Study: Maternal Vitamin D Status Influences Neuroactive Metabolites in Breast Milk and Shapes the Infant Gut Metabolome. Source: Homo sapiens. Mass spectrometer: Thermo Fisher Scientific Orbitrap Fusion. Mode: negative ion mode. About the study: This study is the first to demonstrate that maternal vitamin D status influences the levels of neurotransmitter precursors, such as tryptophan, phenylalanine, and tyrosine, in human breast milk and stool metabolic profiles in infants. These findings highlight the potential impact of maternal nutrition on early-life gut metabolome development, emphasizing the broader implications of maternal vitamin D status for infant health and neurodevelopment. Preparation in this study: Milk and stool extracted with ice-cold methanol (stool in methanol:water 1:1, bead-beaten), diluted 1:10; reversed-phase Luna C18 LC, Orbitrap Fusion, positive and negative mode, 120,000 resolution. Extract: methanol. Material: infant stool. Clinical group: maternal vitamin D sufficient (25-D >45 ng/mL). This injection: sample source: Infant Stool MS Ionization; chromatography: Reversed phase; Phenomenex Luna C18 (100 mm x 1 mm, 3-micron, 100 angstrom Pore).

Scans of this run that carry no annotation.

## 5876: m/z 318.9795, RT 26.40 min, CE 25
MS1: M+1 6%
118.992,40  168.989,96  169.993,5  202.079,100  202.101,8  202.108,5  318.980,53

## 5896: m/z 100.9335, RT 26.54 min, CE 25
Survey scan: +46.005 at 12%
51.017,6  58.008,5  83.931,15  100.933,100

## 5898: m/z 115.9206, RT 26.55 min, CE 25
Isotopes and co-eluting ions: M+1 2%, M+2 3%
61.081,4  97.931,6  99.925,53  115.920,100

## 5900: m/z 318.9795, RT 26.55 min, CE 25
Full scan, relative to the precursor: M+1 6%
118.992,31  168.989,69  169.993,4  202.079,100  202.101,11  202.107,5  202.114,4  318.980,35

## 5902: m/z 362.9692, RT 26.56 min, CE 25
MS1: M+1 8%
118.992,16  168.989,39  202.079,100  202.101,12  202.107,5  202.114,4  318.980,39

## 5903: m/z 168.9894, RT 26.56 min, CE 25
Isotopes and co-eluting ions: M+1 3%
58.452,4  63.175,4  67.151,4  68.840,4  70.631,4  168.989,100

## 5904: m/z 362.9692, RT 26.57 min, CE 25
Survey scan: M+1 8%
118.992,10  168.989,26  202.050,7  202.079,100  202.101,10  202.114,3  318.980,20

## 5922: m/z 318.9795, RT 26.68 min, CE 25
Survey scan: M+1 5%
118.992,36  168.989,100  202.044,5  202.050,4  202.079,84  202.101,10  202.107,4  318.980,75

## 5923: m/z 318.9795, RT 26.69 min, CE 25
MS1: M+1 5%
118.992,33  168.989,80  169.993,4  202.079,100  202.101,10  202.107,5  202.886,4  318.980,56

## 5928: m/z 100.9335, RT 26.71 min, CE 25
65.019,5  83.931,11  100.933,100

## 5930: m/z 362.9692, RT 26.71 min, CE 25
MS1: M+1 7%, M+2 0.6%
118.992,9  168.989,29  202.079,100  202.101,11  202.108,5  202.114,4  318.980,39  319.983,3

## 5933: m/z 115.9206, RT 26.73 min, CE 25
65.955,4  99.925,60  115.920,100

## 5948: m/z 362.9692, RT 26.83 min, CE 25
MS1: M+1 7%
118.992,11  168.989,42  202.079,100  202.101,11  202.107,5  202.114,4  318.980,54  319.983,3

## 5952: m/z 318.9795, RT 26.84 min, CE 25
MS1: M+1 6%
118.992,37  168.989,100  202.044,3  202.079,64  202.101,8  202.107,3  318.980,51

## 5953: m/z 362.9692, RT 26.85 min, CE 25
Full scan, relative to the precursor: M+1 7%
118.992,10  168.989,35  202.079,100  202.101,11  202.107,5  318.980,27

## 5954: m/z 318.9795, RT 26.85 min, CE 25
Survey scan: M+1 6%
118.992,28  168.989,71  169.993,5  202.044,3  202.050,5  202.079,100  202.101,12  202.107,5  318.980,46

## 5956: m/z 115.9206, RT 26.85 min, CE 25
54.316,4  65.586,4  99.925,59  102.701,4  103.197,4  106.354,4  115.920,100

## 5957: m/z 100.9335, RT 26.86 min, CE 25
62.891,5  83.930,11  100.933,100

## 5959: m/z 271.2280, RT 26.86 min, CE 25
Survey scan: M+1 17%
202.079,100  202.101,11  202.108,6  202.889,4  225.222,35  271.228,71

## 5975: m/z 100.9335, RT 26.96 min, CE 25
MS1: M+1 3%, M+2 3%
61.050,4  83.931,8  100.933,100

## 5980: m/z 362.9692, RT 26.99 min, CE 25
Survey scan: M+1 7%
118.992,12  168.989,30  202.044,5  202.079,100  202.101,10  202.108,6  202.888,5  318.980,21

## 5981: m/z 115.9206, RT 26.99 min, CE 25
51.873,3  60.150,3  62.698,3  85.682,3  95.277,3  99.925,48  102.592,3  115.920,100

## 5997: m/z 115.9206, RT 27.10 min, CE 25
55.042,3  97.931,6  99.925,52  115.920,100

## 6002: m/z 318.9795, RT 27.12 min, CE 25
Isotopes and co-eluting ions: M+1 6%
118.992,39  168.989,100  202.079,70  202.101,7  202.108,4  318.980,93

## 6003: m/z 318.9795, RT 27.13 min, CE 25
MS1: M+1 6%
118.992,35  168.989,63  169.993,4  202.043,3  202.079,100  202.101,11  202.107,5  318.980,38

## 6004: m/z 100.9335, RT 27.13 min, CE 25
59.048,4  83.931,13  100.933,100

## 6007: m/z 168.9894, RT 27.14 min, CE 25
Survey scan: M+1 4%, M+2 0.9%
52.408,5  76.944,4  79.393,4  80.071,4  124.820,4  168.989,100

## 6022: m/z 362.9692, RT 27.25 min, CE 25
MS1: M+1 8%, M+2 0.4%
118.992,16  168.989,39  202.079,100  202.101,11  202.107,4  318.980,21

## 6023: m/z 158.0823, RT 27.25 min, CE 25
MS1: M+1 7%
51.792,22  55.845,23  60.460,22  63.364,26  77.572,25  81.162,31  104.119,25  106.182,35  114.604,28  114.630,27  121.654,26  136.451,27  150.936,34  158.082,100

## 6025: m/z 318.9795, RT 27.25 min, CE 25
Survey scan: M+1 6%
118.992,38  168.989,100  202.079,73  202.101,8  202.107,3  318.980,67

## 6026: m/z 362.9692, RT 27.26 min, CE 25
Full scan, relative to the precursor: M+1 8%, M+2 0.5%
118.992,9  168.989,28  202.037,5  202.079,100  202.101,9  202.107,5  202.114,4  202.888,3  318.980,20

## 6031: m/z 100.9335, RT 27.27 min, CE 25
51.925,5  80.028,5  83.931,8  90.997,4  100.933,100

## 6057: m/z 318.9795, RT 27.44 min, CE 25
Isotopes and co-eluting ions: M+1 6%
118.992,30  168.989,98  202.044,4  202.079,66  202.101,6  202.108,4  318.980,100

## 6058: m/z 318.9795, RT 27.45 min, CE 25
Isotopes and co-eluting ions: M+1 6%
118.992,27  168.989,62  169.993,5  202.044,4  202.079,100  202.101,12  202.107,5  318.980,43

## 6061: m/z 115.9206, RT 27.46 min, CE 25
53.972,3  97.931,4  99.925,49  115.920,100

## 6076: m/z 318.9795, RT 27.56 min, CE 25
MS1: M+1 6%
118.992,38  168.989,100  202.079,100  202.101,12  202.108,6  318.980,56

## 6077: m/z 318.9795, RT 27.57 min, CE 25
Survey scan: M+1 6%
118.992,38  168.989,100  169.993,5  202.079,100  202.101,11  202.108,6  202.887,4  318.980,83

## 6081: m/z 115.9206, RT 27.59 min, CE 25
58.919,4  99.925,57  115.920,100

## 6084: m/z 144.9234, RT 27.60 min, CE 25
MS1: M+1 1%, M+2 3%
62.920,4  83.050,4  100.933,100  115.921,6  130.826,4

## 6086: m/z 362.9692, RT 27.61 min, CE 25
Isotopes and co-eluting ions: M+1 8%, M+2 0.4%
118.992,8  168.989,26  202.050,10  202.079,100  202.101,9  202.114,3  318.980,24
